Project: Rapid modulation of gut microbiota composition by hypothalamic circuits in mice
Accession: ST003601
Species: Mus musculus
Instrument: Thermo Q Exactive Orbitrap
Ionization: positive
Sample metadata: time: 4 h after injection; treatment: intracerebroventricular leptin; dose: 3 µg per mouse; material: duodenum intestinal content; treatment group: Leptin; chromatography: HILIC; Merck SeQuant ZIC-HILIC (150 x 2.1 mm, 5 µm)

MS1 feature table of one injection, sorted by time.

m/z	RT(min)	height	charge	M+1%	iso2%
110.0600	24.24	8.5e4	-	-	-
662.5714	24.29	6.7e4	-	-	-
195.9934	24.29	3.4e4	-	-	-
104.0706	24.40	6.4e5	-	-	-
72.0808	24.40	3.0e5	-	-	-
83.0404	24.40	1.2e5	-	-	-
88.0756	24.45	9.9e5	-	-	-
144.9821	24.51	1.4e6	-	-	-
83.0629	24.51	3.3e5	-	-	-
83.0803	24.51	1.2e5	-	-	-
110.0599	24.61	8.8e4	-	-	-
131.1291	24.61	3.1e4	-	-	-
90.0550	24.77	1.6e6	-	-	-
82.0523	24.82	4.6e4	-	-	-
90.0549	24.93	1.7e6	-	-	-
116.0705	24.99	1.1e6	-	-	-
88.0757	24.99	8.7e5	-	-	-
141.1134	24.99	3.3e5	-	-	-
225.2071	24.99	9.6e4	-	-	-
110.0599	24.99	7.7e4	-	-	-
96.0574	24.99	4.2e4	-	-	-
114.0717	24.99	4.1e4	-	-	-
83.0406	25.10	1.2e5	-	-	-
104.0705	25.20	4.0e5	-	-	-
94.0525	25.20	3.6e5	-	-	-
90.0549	25.26	1.5e6	-	-	-
88.0756	25.26	7.8e5	-	-	-
114.0704	25.26	8.4e4	-	-	-
82.0526	25.26	5.6e4	-	-	-
79.9897	25.31	4.9e5	-	-	-
141.1134	25.31	3.7e5	-	-	-
72.0808	25.31	2.6e5	-	-	-
88.0757	25.42	7.1e5	-	-	-
118.0661	25.42	3.6e4	-	-	-
61.0399	25.58	2.1e5	-	-	-
81.0250	25.58	4.5e4	-	-	-
83.0399	25.63	1.4e5	-	-	-
114.0625	25.63	8.3e4	-	-	-
144.9821	25.69	1.5e6	-	-	-
116.0705	25.69	9.1e5	-	-	-
130.1590	25.69	7.3e5	-	-	-
96.0637	25.69	3.4e5	-	-	-
72.0808	25.69	2.7e5	-	-	-
110.0600	25.69	6.8e4	-	-	-
102.0913	25.90	3.7e5	-	-	-
141.1134	26.06	3.6e5	-	-	-
61.0399	26.06	2.4e5	-	-	-
114.0988	26.06	3.1e4	-	-	-
76.0393	26.11	4.6e5	-	-	-
114.0621	26.11	8.6e4	-	-	-
96.0574	26.11	5.3e4	-	-	-
257.9336	26.11	4.2e4	-	-	-
218.9810	26.11	3.9e4	-	-	-
107.9668	26.17	1.5e6	-	-	-
130.1590	26.17	8.0e5	-	-	-
208.9182	26.17	1.7e5	-	-	-
277.9216	26.17	9.9e4	-	-	-
82.0526	26.17	7.6e4	-	-	-
199.9171	26.17	4.4e4	-	-	-
90.0549	26.33	1.5e6	-	-	-
137.0457	26.33	1.2e6	-	-	-
104.0705	26.33	4.5e5	-	-	-
74.0601	26.33	4.3e5	-	-	-
96.0637	26.33	3.4e5	-	-	-
83.0805	26.33	1.7e5	-	-	-
210.1124	26.33	3.5e4	-	-	-
252.8997	26.33	3.4e4	-	-	-
232.9885	26.33	3.1e4	-	-	-
74.0964	26.38	1.6e6	-	-	-
116.0705	26.38	1.1e6	-	-	-
76.0393	26.38	5.0e5	-	-	-
192.9443	26.38	3.8e5	-	-	-
250.9027	26.38	7.3e4	-	-	-
60.0810	26.49	2.6e5	-	-	-
240.9434	26.49	5.9e4	-	-	-
224.8921	26.49	3.2e4	-	-	-
79.9897	26.54	5.1e5	-	-	-
250.9722	26.54	4.4e4	-	-	-
148.9933	26.59	7.7e5	-	-	-
293.8955	26.59	6.3e4	-	-	-
181.8992	26.59	6.2e4	-	-	-
167.9224	26.59	5.8e4	-	-	-
266.8766	26.59	4.7e4	-	-	-
267.9623	26.59	4.1e4	-	-	-
242.1496	26.59	3.4e4	-	-	-
223.8839	26.59	3.2e4	-	-	-
108.0681	26.65	5.1e5	-	-	-
104.0705	26.65	3.5e5	-	-	-
82.0526	26.65	7.2e4	-	-	-
533.3250	26.70	3.8e4	-	-	-
83.0402	26.81	1.8e5	-	-	-
79.9898	26.86	4.8e5	-	-	-
183.9651	26.86	3.1e4	-	-	-
90.0549	26.91	1.6e6	-	-	-
104.0705	26.91	6.1e5	-	-	-
76.0393	26.91	5.0e5	-	-	-
81.0484	26.91	5.0e4	-	-	-
88.0756	27.02	4.9e5	-	-	-
83.0408	27.02	1.4e5	-	-	-
96.0573	27.02	6.3e4	-	-	-
